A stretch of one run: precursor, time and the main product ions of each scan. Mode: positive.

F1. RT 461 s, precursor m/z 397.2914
397.293/100|395.302/26|394.207/41|392.991/42|
379.308/46|361.193/24|285.143/13|265.016/36|
247.007/41|156.140/29|110.039/43|102.917/23

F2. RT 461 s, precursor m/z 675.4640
675.470/100|673.434/11|672.425/19|670.029/8|
655.794/11|641.928/12|632.437/9|606.408/10|
597.068/10|577.108/11|574.486/11|541.384/13|
530.354/10|505.126/9|476.894/9|445.462/8|
396.245/11|370.803/9|368.389/11|361.265/8|
337.119/15|329.243/9|317.114/10|310.675/10|
310.303/14|290.810/14|270.052/13|252.872/11|
252.189/12|227.150/10|227.087/10|226.946/13|
226.880/12|184.890/16|137.113/15|135.014/15

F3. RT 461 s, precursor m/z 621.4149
621.419/100|619.444/21|619.414/51|619.359/12|
619.312/19|619.169/10|618.467/59|618.312/12|
617.453/12|597.705/19|585.887/15|578.563/14|
545.774/13|448.003/14|433.292/11|419.353/14|
388.859/10|382.862/11|379.085/14|375.189/11|
359.206/12|341.350/10|335.349/15|335.218/15|
328.918/10|324.303/18|323.862/16|311.303/13|
311.233/11|311.163/13|304.868/10|301.320/11|
283.203/13|264.929/10|216.924/14|184.888/13

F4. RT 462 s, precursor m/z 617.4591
617.463/100|615.588/4|615.390/6|615.144/5|
613.314/5|607.070/4|584.875/4|575.703/4|
575.403/4|521.358/4|482.732/4|471.775/4|
463.297/4|424.070/4|422.702/4|417.261/4|
409.181/4|368.194/4|349.216/4|339.169/4|
331.192/4|311.289/5|311.103/4|309.322/4|
294.204/4|294.132/4|288.882/4|268.035/4|
251.119/5|235.129/4|227.132/4|225.105/5|
218.110/4|206.085/5|144.928/6|129.985/4

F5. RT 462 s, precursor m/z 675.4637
675.458/100|673.401/13|673.294/14|673.021/11|
672.943/16|672.411/12|658.579/11|631.387/11|
629.439/18|605.443/16|560.481/11|538.142/11|
518.028/12|488.816/16|453.369/10|421.242/12|
416.761/16|401.304/11|401.260/10|399.687/16|
379.911/17|360.044/13|332.821/12|329.203/12|
308.294/12|280.844/13|270.959/11|248.106/17|
211.058/16|184.866/14|171.020/16|167.839/17|
129.983/13|109.022/17|108.087/16|101.022/17

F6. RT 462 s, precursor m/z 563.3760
563.374/100|561.862/17|561.405/36|561.371/24|
561.329/19|561.249/23|560.452/30|503.302/22|
495.249/22|480.303/17|475.287/16|447.308/23|
410.995/25|399.277/22|399.154/23|371.168/23|
348.246/25|334.264/25|310.303/25|298.907/22|
285.943/32|283.291/20|283.267/31|282.815/22|
282.273/23|281.292/37|258.067/22|242.895/20|
233.131/26|226.952/25|213.104/31|188.098/35|
184.892/25|171.202/28|153.120/21|109.993/23

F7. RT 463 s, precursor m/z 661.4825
661.490/100|659.785/23|659.596/13|659.427/16|
658.403/27|628.404/19|619.817/14|606.653/17|
575.364/18|563.411/21|551.349/16|537.265/14|
528.119/14|480.330/17|478.369/14|457.306/14|
371.171/16|368.152/19|349.268/19|342.233/21|
322.867/14|320.859/25|312.305/16|300.143/18|
277.863/22|252.877/30|243.942/24|242.920/15|
226.949/18|216.895/17|211.098/21|186.893/23|
183.216/13|177.120/23|161.025/20|142.941/16

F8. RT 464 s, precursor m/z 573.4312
573.435/100|571.528/7|571.428/6|571.366/5|
570.382/14|563.751/8|540.347/9|539.381/9|
522.946/6|486.369/6|466.383/7|444.811/7|
439.496/6|423.402/8|402.262/7|371.149/7|
357.266/8|353.851/5|327.213/9|321.860/6|
311.298/8|300.699/9|259.014/5|251.109/9|
233.073/8|226.958/8|222.830/9|213.078/10|
207.901/8|184.912/5|184.888/8|179.072/9|
135.005/5|129.988/9|128.957/8|117.962/6

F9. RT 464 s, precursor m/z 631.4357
631.440/100|628.913/8|628.774/12|598.396/11|
595.406/9|593.645/8|587.401/6|585.440/8|
575.379/7|575.346/13|569.404/7|523.255/7|
510.257/7|455.992/7|446.709/11|437.292/7|
431.087/8|308.169/7|300.206/11|277.034/6|
274.971/9|236.942/7|233.076/15|226.954/13|
225.085/7|214.000/7|212.054/8|209.082/10|
190.928/8|182.891/6|163.077/10|159.966/8|
159.083/8|156.944/11|150.028/10|109.099/11

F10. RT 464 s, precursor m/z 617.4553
617.453/100|615.885/19|615.668/19|615.579/20|
615.514/23|615.430/16|615.356/16|609.982/20|
584.383/23|580.993/18|552.364/17|550.546/33|
549.323/16|531.905/19|530.382/19|469.344/17|
404.969/16|402.989/20|402.941/22|381.294/20|
364.321/23|350.207/17|310.325/30|284.844/30|
276.197/19|266.876/20|254.765/22|252.176/20|
249.054/19|240.951/18|224.106/27|175.954/28|
166.098/23|136.912/23|131.962/15|106.081/22

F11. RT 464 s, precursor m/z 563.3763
563.380/100|561.402/71|561.344/49|560.397/31|
558.866/23|546.951/30|540.320/33|535.155/19|
473.385/27|457.259/26|438.433/19|402.917/21|
346.888/25|345.806/30|328.323/32|312.309/30|
310.305/27|300.309/24|296.290/25|282.287/21|
281.291/31|276.915/26|276.866/28|263.186/31|
261.941/20|256.273/23|226.952/28|217.095/21|
215.122/25|213.052/31|181.966/27|163.148/31|
135.002/19|129.992/19

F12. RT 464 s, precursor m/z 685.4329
683.575/56|683.447/56|655.356/58|638.343/58|
582.841/76|579.914/87|503.969/53|471.378/67|
457.242/62|433.222/75|431.798/60|399.170/62|
392.893/53|383.216/80|353.855/55|351.190/53|
346.777/55|344.804/82|325.223/60|311.286/64|
259.902/62|255.220/51|247.142/65|243.951/96|
239.100/76|229.137/76|221.095/58|213.017/53|
209.030/87|199.167/80|199.094/100|188.065/58|
171.062/80|162.902/51|137.131/82|132.986/64

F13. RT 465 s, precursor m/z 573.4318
573.437/100|571.380/17|570.401/14|569.104/11|
568.497/14|566.943/15|556.427/14|530.290/15|
503.714/18|487.810/20|479.118/13|464.240/18|
463.752/28|407.296/22|390.793/21|372.169/12|
371.149/22|365.241/14|349.172/21|342.373/18|
328.331/14|299.189/13|296.363/15|295.298/30|
286.813/22|262.266/18|214.962/24|191.033/19|
186.896/26|166.889/23|162.057/26|161.139/20|
153.084/21|145.963/19|135.002/24|99.041/22

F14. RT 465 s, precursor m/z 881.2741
476.107/4|475.099/15|474.108/30|473.104/83|
472.107/29|471.105/100|288.032/7|286.035/6|
268.025/5|174.114/6|173.118/10|172.115/71|
128.144/11|116.052/17

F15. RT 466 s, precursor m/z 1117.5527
573.838/5|564.267/6|553.319/5|503.205/5|
475.107/16|474.108/32|473.106/68|472.107/36|
471.106/100|456.826/8|441.351/6|430.711/7|
422.498/6|409.053/5|398.805/5|397.166/5|
396.162/5|377.124/5|371.206/7|359.118/5|
349.123/5|333.413/5|314.289/6|287.040/5|
286.040/6|270.025/8|268.025/13|242.942/5|
234.995/5|216.922/8|174.112/5|172.114/81|
128.144/6|122.830/5|118.051/5|116.052/23

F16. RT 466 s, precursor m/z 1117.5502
1115.770/5|594.896/4|487.787/4|476.102/6|
475.098/13|474.102/11|473.259/4|473.104/86|
472.106/26|471.106/100|470.673/6|420.891/5|
288.032/6|286.039/6|268.027/6|220.064/4|
174.105/8|172.116/57|140.154/5|128.142/8|
116.053/6

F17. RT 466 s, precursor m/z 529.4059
529.411/100|527.406/9|526.842/11|526.378/9|
519.456/9|489.261/7|487.317/8|484.281/7|
483.398/11|482.389/12|482.295/10|469.310/7|
443.339/13|435.225/7|402.362/7|398.793/8|
398.217/8|362.757/7|355.714/10|342.259/9|
337.160/16|327.825/11|315.270/11|307.812/10|
284.260/8|271.100/10|262.121/14|235.162/11|
225.112/12|212.167/20|184.894/13|184.106/11|
183.063/11|178.992/12|161.015/14|140.139/11

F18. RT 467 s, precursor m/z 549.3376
549.339/100|547.431/36|546.376/33|491.320/65|
490.325/37|486.272/57|465.180/41|437.211/37|
433.264/36|393.457/33|378.203/40|355.204/43|
329.229/38|317.206/33|313.174/36|298.341/66|
281.154/33|268.191/33|263.198/36|252.878/40|
237.117/34|229.930/32|226.077/67|197.066/34|
185.091/48|184.883/42|183.063/33|179.072/37|
165.055/37|163.062/32|161.060/32|151.073/35|
137.059/47|133.971/49|123.077/33|117.951/32

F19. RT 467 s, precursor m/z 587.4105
587.415/100|585.439/19|585.391/26|584.388/22|
584.308/19|568.397/21|554.358/22|545.357/22|
541.430/17|519.252/16|480.317/21|468.418/19|
452.293/19|440.281/17|423.947/18|394.460/20|
387.185/16|347.185/22|331.700/18|311.275/17|
301.206/15|283.928/22|281.298/17|276.812/24|
252.885/22|246.998/25|239.095/23|237.184/21|
202.155/22|201.084/23|199.170/24|190.088/21|
184.886/28|181.950/20|119.931/24

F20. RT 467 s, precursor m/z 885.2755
476.103/9|475.101/39|474.105/46|473.104/100|
472.108/12|471.108/28|397.167/4|288.035/7|
287.041/7|286.033/7|268.024/5|226.954/5|
220.072/6|174.110/10|173.119/12|172.114/55|
128.141/10|116.053/16

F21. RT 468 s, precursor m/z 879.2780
475.100/9|474.105/12|473.103/51|472.107/29|
471.106/100|288.033/6|286.036/12|270.025/4|
268.027/7|174.112/6|173.118/9|172.116/87|
128.143/13|116.053/31

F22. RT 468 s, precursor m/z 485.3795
485.383/100|483.353/9|483.113/8|446.042/10|
445.693/12|442.443/6|442.284/6|441.664/5|
435.761/11|414.716/11|406.460/8|405.254/10|
401.269/17|389.263/9|348.246/10|343.147/9|
310.132/8|283.227/8|273.761/10|271.064/5|
259.813/9|184.888/10|155.070/17|142.937/16|
127.998/4|124.035/7

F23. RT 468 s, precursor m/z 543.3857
543.381/100|541.504/11|541.421/9|539.191/9|
519.311/9|518.273/10|515.169/8|510.877/9|
509.187/8|508.954/8|498.370/11|490.296/11|
449.766/12|439.267/9|434.263/8|433.235/13|
431.253/13|416.432/9|408.276/9|333.228/12|
331.233/10|323.762/14|320.861/9|301.694/9|
283.269/17|270.985/10|253.858/9|238.252/7|
225.073/10|223.112/10|221.075/9|207.066/10|
187.141/9|184.891/9|123.114/10|98.968/11

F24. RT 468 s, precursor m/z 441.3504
441.353/100|438.508/8|390.206/20|373.161/14|
372.158/9|371.168/17|329.366/13|314.829/13|
314.147/26|311.298/15|301.804/17|277.071/13|
217.086/17|184.882/15|149.047/16

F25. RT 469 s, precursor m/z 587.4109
587.404/84|585.872/38|585.497/23|585.463/87|
585.410/63|585.364/39|585.294/58|584.972/24|
584.582/20|584.379/100|584.207/57|584.058/39|
534.616/19|531.363/54|525.397/38|519.247/34|
497.284/41|449.171/34|417.229/39|399.194/37|
385.178/33|346.780/42|310.321/27|309.319/41|
303.262/56|299.730/63|285.829/41|284.273/35|
258.822/29|211.090/54|185.042/51|184.901/51|
184.880/51

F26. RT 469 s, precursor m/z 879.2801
862.659/6|522.059/6|475.101/12|474.098/20|
473.104/100|472.106/29|471.105/95|470.710/6|
470.065/6|465.893/7|425.178/6|400.751/6|
387.134/6|349.149/7|337.836/6|322.993/6|
288.027/9|287.032/6|286.036/6|270.021/10|
269.111/6|269.030/6|268.023/12|243.940/10|
220.078/5|218.925/6|217.103/6|208.072/6|
174.116/7|174.016/7|173.118/9|172.115/72|
138.156/7|129.152/7|128.146/13|116.051/18

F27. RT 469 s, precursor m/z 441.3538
441.354/100|439.292/9|438.279/17|399.266/16|
390.423/13|380.401/12|379.326/13|375.039/6|
371.118/14|357.165/17|349.789/12|342.318/22|
340.266/9|319.173/17|315.150/19|305.968/11|
285.062/13|275.103/9|252.069/6|221.072/12|
217.100/16|195.140/12|184.896/10|166.984/20|
161.022/11|158.960/10|149.040/20

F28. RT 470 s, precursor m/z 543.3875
543.386/100|541.338/26|540.850/31|540.331/40|
539.159/15|490.327/23|489.318/17|429.160/16|
427.290/19|425.309/16|415.166/22|407.223/21|
388.231/16|379.295/28|378.214/24|343.283/18|
321.871/15|317.192/34|316.250/16|314.804/19|
309.760/21|296.907/19|291.877/14|285.980/24|
285.126/20|283.257/45|252.869/14|240.855/14|
233.213/17|224.876/16|211.093/14|184.891/34|
177.163/16|175.221/15|147.090/23|135.002/25

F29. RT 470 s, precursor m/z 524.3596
524.357/100|522.599/14|522.268/17|521.322/15|
521.227/20|506.120/16|504.411/18|496.796/29|
461.346/14|452.238/14|363.182/24|362.276/20|
337.149/15|297.360/21|297.257/21|270.321/24|
268.293/25|255.923/19|252.876/24|246.841/17|
201.093/15|192.077/16|171.145/21|142.937/16|
128.046/16|123.851/16|123.086/19

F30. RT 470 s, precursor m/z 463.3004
463.306/100|447.485/17|445.265/30|428.282/10|
426.862/9|420.308/19|407.250/22|403.133/26|
395.220/37|393.228/26|353.840/7|351.181/26|
318.889/22|237.283/26|213.023/36|207.064/21|
182.985/32|157.047/30

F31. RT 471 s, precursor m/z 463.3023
463.304/100|461.363/11|461.217/30|460.871/29|
460.371/27|381.414/24|381.056/31|363.151/26|
361.204/27|354.214/35|352.184/29|351.172/27|
350.183/18|314.211/37|307.219/17|287.123/25|
282.959/23|267.084/33|243.115/36|239.049/20|
226.952/37|199.091/16|191.002/30|184.891/29|
157.056/35|149.020/31|141.063/32

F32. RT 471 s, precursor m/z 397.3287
397.328/100|383.232/7|379.175/27|378.280/19|
367.210/21|352.321/23|329.995/11|329.315/15|
311.293/23|243.945/23|184.885/24|175.115/25|
172.999/35|169.009/23|107.969/31

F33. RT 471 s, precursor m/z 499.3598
499.353/100|497.350/12|480.216/11|461.376/11|
460.333/10|459.313/11|458.315/11|455.193/13|
439.713/18|429.287/17|396.828/15|389.122/11|
361.110/12|329.236/12|325.189/12|324.927/9|
320.857/9|286.833/8|278.946/10|272.147/10|
268.332/13|255.108/13|198.084/15|190.134/6|
186.893/13|184.893/14|129.983/13|109.099/14

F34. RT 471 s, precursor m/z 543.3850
541.866/35|541.389/44|540.865/56|540.458/46|
530.492/59|519.098/53|513.354/34|501.349/29|
499.372/81|498.385/44|483.353/51|457.246/32|
442.342/36|425.239/44|373.841/46|344.789/40|
342.259/37|337.865/35|294.884/31|283.263/51|
252.875/43|251.993/29|249.170/44|247.239/51|
236.832/44|213.171/43|207.066/59|190.123/53|
184.882/100|183.068/53|165.055/53|158.968/35|
156.142/54|129.987/42|125.101/55|124.050/42

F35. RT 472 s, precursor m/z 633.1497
633.141/100|631.568/37|631.441/94|630.494/57|
630.437/36|630.287/37|625.450/41|599.400/39|
563.363/38|561.513/38|520.264/37|460.256/53|
451.324/38|417.249/43|408.055/38|402.985/34|
383.021/38|381.294/40|371.152/41|358.984/46|
349.823/54|321.225/38|296.119/51|294.860/58|
291.884/58|283.056/54|279.142/43|268.821/44|
266.145/47|226.949/37|219.090/60|184.893/46|
173.017/38|158.960/50|133.097/40|125.866/41

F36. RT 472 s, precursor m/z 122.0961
122.094/64|120.107/20|120.072/5|108.069/38|
107.072/100|106.066/83|105.056/30

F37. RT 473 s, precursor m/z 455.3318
455.336/100|453.293/15|453.229/10|411.169/13|
410.326/12|392.798/20|355.316/4|345.233/20|
328.229/11|261.159/17|241.130/17|234.958/18|
196.074/2|187.029/20|185.010/6|184.887/36|
181.049/19

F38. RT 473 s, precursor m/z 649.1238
647.460/100|645.396/44|615.588/23|614.389/35|
603.417/24|602.362/24|590.377/23|554.855/23|
545.374/40|517.312/29|456.298/27|425.338/32|
392.198/29|362.158/27|347.162/27|342.774/35|
329.175/32|323.182/30|311.311/28|298.979/26|
291.120/27|273.103/28|265.110/24|256.261/27|
252.885/27|243.953/25|243.109/37|232.839/23|
223.109/38|212.167/23|184.885/27|148.002/37|
147.117/57|145.903/36|139.075/37|107.965/32

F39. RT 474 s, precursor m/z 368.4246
368.424/100|366.203/18|366.146/9|352.209/13|
311.110/16|287.268/8|268.130/18|244.178/17|
140.983/19

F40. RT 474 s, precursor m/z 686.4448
686.448/100|683.955/12|683.572/13|683.512/12|
683.453/11|683.413/31|681.594/12|673.403/20|
673.264/10|670.524/10|664.313/11|661.704/11|
639.646/11|626.680/11|626.620/15|582.039/12|
566.685/19|543.373/15|528.408/11|504.822/15|
445.353/17|434.848/11|419.223/13|381.294/18|
374.323/15|347.789/13|332.843/15|303.910/14|
261.149/10|226.949/14|222.088/11|200.861/10|
191.074/12|184.889/13|158.968/11|129.981/14

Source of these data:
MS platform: maXis
Run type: standard
Material: natural product library compound MLS000697730
Method: Bruker maXis qTOF, positive ESI, C18 reversed phase LC-MS/MS
Project: NIH Natural Products Library
MassIVE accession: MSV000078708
